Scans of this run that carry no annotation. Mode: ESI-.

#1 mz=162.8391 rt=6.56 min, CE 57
m/z|Relative
162.8391|100
118.9924|1

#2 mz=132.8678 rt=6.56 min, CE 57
m/z|Relative
132.8678|100
70.0712|1

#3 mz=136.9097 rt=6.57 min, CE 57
m/z|Relative
92.9200|100
93.0342|25
119.0638|17

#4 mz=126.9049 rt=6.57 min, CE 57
m/z|Relative
126.9048|100
61.9173|1
118.1561|1

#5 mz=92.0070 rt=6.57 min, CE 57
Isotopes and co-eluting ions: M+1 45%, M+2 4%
m/z|Relative
55.8093|100
65.3244|96
64.9195|85

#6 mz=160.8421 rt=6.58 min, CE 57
m/z|Relative
160.8420|100
160.8029|2
160.8737|1
160.8883|1

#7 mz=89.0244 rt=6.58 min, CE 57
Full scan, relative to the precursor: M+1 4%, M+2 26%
m/z|Relative
89.0244|100

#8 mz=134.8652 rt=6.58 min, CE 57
m/z|Relative
134.8653|100
104.9194|1
83.9932|1
72.0527|1

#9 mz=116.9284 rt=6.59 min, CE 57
m/z|Relative
116.9285|100
99.9258|71
73.0295|10
83.5432|4
89.1571|3

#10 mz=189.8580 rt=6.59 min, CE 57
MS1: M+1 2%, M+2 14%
m/z|Relative
143.8650|100
161.8757|59
61.9882|34
189.8579|16

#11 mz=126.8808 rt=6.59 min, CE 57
m/z|Relative
126.8816|100
97.8557|11

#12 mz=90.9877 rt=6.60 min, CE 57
m/z|Relative
52.0259|100
62.6521|94
51.8157|78

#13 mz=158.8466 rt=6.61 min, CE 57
m/z|Relative
158.8466|100
80.0167|3
87.8774|3
54.8972|2

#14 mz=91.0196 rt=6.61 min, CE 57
m/z|Relative
54.1769|100
75.5437|98
50.5177|97
54.3816|87

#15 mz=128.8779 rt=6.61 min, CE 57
m/z|Relative
128.8785|100
65.9422|19
104.0135|18
77.3470|17

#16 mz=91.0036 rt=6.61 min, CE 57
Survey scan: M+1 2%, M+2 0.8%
m/z|Relative
66.8836|100

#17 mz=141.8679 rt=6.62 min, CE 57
m/z|Relative
141.8682|100
71.3642|9
89.3529|9
117.7381|9
79.9369|9

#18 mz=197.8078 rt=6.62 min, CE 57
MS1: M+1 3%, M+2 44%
m/z|Relative
162.8391|100
197.8078|73
160.8422|30
61.9882|12
141.9122|6
153.9001|6
68.9448|2

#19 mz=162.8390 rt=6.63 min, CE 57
m/z|Relative
162.8391|100
162.8063|2
162.8783|2

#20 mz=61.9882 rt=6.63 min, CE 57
m/z|Relative
61.9882|100

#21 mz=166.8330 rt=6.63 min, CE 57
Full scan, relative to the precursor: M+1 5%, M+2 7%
m/z|Relative
166.8332|100
92.6500|3
127.7120|3
60.5825|3
65.5143|3

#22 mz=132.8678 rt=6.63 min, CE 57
m/z|Relative
132.8678|100
56.0840|1
110.0224|1

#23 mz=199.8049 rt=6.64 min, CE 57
m/z|Relative
162.8391|100
164.8360|95
199.8050|92
155.8957|2
162.8065|2

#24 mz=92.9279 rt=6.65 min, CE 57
m/z|Relative
92.9278|100
50.2283|20
63.2224|19
50.2510|17

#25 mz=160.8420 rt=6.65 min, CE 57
m/z|Relative
160.8421|100
160.8094|2
160.8836|2

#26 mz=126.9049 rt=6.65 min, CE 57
m/z|Relative
126.9049|100
64.8957|2
99.9282|2

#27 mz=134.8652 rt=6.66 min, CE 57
m/z|Relative
134.8653|100
118.4493|1

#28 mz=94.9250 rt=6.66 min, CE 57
m/z|Relative
94.9252|100
76.9702|29

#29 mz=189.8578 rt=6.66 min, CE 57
m/z|Relative
143.8650|100
161.8755|48
61.9882|35
189.8575|14
76.1065|3

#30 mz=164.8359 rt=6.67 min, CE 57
m/z|Relative
164.8361|100
164.8762|1
164.8034|1

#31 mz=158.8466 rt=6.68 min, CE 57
m/z|Relative
158.8466|100
102.8549|1
52.4778|1

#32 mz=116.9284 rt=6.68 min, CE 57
m/z|Relative
116.9285|100
99.9258|58
73.0297|7
59.9841|4

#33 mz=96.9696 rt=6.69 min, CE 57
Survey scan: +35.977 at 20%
m/z|Relative
78.9590|100
96.9696|11

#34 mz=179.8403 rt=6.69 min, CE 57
m/z|Relative
144.8716|100
179.8406|65
158.2404|3
97.8542|3
64.2585|3
121.1983|2

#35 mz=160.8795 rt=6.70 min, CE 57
m/z|Relative
160.8421|100
160.8759|2
160.7990|1

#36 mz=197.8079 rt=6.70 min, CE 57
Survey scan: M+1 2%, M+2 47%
m/z|Relative
162.8391|100
197.8080|73
160.8420|36

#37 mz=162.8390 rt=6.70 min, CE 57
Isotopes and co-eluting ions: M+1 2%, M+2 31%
m/z|Relative
162.8391|100
55.9195|1

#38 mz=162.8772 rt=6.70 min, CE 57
m/z|Relative
162.8391|100
162.8802|1
162.8067|1

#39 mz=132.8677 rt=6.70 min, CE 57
m/z|Relative
132.8678|100
96.9692|3
83.9947|2
78.9590|1

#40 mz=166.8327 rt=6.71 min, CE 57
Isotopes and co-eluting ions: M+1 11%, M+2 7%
m/z|Relative
166.8337|100
92.9281|2
145.0905|2
92.4394|2
63.1241|2
77.8291|2
56.2060|2
96.2337|2
60.3313|1

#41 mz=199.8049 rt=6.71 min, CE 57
m/z|Relative
199.8050|100
162.8391|91
164.8360|82

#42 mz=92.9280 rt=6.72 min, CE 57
m/z|Relative
92.9280|100
89.0535|5
58.3189|5
72.3740|5
52.9808|5
66.7027|4

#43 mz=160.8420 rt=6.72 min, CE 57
m/z|Relative
160.8421|100
75.0189|1

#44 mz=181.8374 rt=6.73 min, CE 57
m/z|Relative
181.8375|100
146.8686|78
144.8716|46
61.9883|6

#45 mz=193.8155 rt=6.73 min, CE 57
m/z|Relative
158.8466|100
193.8154|59

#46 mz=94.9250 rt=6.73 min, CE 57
m/z|Relative
94.9250|100
76.9702|14
50.7704|11

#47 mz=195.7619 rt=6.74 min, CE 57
m/z|Relative
160.8421|100
158.8466|2

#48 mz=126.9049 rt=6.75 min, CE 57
m/z|Relative
126.9049|100
105.8854|2
66.0179|1
70.9619|1
63.0608|1
51.9845|1

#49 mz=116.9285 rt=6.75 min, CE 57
m/z|Relative
116.9285|100
99.9258|70
73.0294|2
100.9254|2

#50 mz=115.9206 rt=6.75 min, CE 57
m/z|Relative
115.9206|100
99.9258|63
108.0282|3
68.1860|3
83.2349|2

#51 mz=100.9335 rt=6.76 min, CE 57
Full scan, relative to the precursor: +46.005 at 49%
m/z|Relative
99.9258|100
100.9258|12
100.9335|11
100.9043|2

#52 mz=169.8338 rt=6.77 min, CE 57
m/z|Relative
134.8653|100
132.8678|29
169.8339|19
126.8809|4
134.8955|3

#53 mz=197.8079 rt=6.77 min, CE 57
m/z|Relative
162.8391|100
197.8080|68
160.8421|37

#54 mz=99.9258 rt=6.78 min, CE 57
m/z|Relative
99.9258|100
90.5437|1
57.9524|1

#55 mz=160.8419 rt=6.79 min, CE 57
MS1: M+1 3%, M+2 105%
m/z|Relative
160.8420|100
116.9283|18
99.9257|4
125.8995|2
142.9248|2

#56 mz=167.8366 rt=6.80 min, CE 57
m/z|Relative
132.8678|100
167.8366|16
77.9002|3
113.6475|3
138.5502|3
106.4961|3
52.8656|3

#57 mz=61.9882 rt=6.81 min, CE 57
m/z|Relative
61.9882|100

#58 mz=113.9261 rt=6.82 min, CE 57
m/z|Relative
113.9261|100
97.9313|77
83.5269|6
81.5718|5
59.5978|5

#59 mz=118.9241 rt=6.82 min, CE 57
m/z|Relative
118.9243|100
101.9239|16
99.9257|15
101.9304|3
83.9959|2
102.9289|2

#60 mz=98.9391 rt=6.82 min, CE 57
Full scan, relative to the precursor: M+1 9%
m/z|Relative
98.9388|100
78.9655|87
72.9851|65

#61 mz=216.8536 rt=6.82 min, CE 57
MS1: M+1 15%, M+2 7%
m/z|Relative
216.8537|100
116.9284|94
199.8510|94
99.9258|74
178.9031|33
195.9161|4
176.9294|4
121.0779|4
75.0113|4

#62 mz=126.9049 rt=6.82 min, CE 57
m/z|Relative
126.9049|100
50.0636|2
58.9457|1
55.0348|1

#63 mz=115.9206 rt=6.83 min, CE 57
m/z|Relative
115.9206|100
99.9258|55

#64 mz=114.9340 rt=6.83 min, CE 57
m/z|Relative
114.9339|100
99.9258|93
97.9313|67
104.9944|3

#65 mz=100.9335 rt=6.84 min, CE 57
m/z|Relative
99.9258|100
100.9336|17
100.9259|5
99.9467|1

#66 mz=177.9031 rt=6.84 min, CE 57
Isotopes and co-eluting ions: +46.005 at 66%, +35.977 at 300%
m/z|Relative
177.9030|100
99.9257|19
76.5008|1
116.2178|1
97.7526|1
72.1868|1
106.5173|1

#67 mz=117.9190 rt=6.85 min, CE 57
m/z|Relative
100.9258|100
101.9240|29
117.9189|28
99.9258|7

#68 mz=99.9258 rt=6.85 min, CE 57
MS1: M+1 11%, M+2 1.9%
m/z|Relative
99.9258|100
97.9317|1
83.9929|1

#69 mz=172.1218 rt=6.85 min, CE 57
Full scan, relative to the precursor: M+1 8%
m/z|Relative
172.1217|100
154.0888|96
99.9258|29
73.0153|26
128.8781|14
113.9259|10
114.9340|9
69.9850|7

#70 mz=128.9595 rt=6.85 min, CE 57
m/z|Relative
99.9262|100
57.3668|58
119.0426|54
86.7648|50

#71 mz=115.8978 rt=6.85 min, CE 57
m/z|Relative
99.9258|100

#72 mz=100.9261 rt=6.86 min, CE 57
m/z|Relative
99.9258|100
100.9335|16
100.9258|6

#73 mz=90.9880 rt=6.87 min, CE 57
m/z|Relative
83.9990|100
66.7464|69
70.8242|67
78.1701|66

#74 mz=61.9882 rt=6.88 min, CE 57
m/z|Relative
61.9883|100

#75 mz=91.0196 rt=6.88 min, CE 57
m/z|Relative
87.1953|100

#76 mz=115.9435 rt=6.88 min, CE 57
m/z|Relative
99.9258|100

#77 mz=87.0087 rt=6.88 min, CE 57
m/z|Relative
87.0087|100
64.1844|54

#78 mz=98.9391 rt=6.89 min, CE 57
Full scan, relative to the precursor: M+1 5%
m/z|Relative
98.9388|100
51.5656|68
81.8625|67
57.3587|63

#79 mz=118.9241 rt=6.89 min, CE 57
m/z|Relative
118.9243|100
101.9241|14
99.9255|10
99.9004|2

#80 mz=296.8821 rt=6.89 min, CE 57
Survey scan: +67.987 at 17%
m/z|Relative
128.9594|100
75.4393|18
93.5891|17
272.8262|16
53.8103|16
130.3092|14
235.8596|14
77.3447|14
74.3056|13

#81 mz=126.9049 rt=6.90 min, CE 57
m/z|Relative
126.9049|100
88.4804|2
108.3456|2
104.6386|2
78.7227|1
78.6932|1
51.4552|1

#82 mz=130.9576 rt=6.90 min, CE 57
m/z|Relative
113.9261|100
63.2965|44
57.1460|41
84.6235|39
53.0916|35
102.8448|35

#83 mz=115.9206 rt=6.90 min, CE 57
m/z|Relative
115.9206|100
99.9258|64

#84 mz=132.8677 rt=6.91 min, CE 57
m/z|Relative
115.9205|100
132.8677|58
99.9260|17
124.0841|3

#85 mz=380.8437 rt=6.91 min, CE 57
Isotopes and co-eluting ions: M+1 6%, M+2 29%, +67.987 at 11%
m/z|Relative
128.9593|100
134.7665|14
279.9178|10
78.7011|10
57.6383|9
95.6543|8
88.8676|8
69.6280|7

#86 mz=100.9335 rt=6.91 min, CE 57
m/z|Relative
100.9337|100
74.9454|6

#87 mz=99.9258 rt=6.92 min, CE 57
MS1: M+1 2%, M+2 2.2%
m/z|Relative
99.9258|100

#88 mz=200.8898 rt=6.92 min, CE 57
m/z|Relative
116.9285|100
99.9259|42

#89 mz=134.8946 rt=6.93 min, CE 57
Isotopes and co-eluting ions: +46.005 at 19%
m/z|Relative
134.8946|100
99.9256|18
53.9991|2
80.8893|2
54.9226|2

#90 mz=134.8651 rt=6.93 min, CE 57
m/z|Relative
134.8653|100
99.9259|52
79.0219|4

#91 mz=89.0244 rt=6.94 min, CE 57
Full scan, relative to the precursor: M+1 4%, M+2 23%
m/z|Relative
89.0243|100
72.7004|9

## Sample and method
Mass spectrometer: Thermo Q Exactive HF hybrid Orbitrap
This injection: run type: blank
Title: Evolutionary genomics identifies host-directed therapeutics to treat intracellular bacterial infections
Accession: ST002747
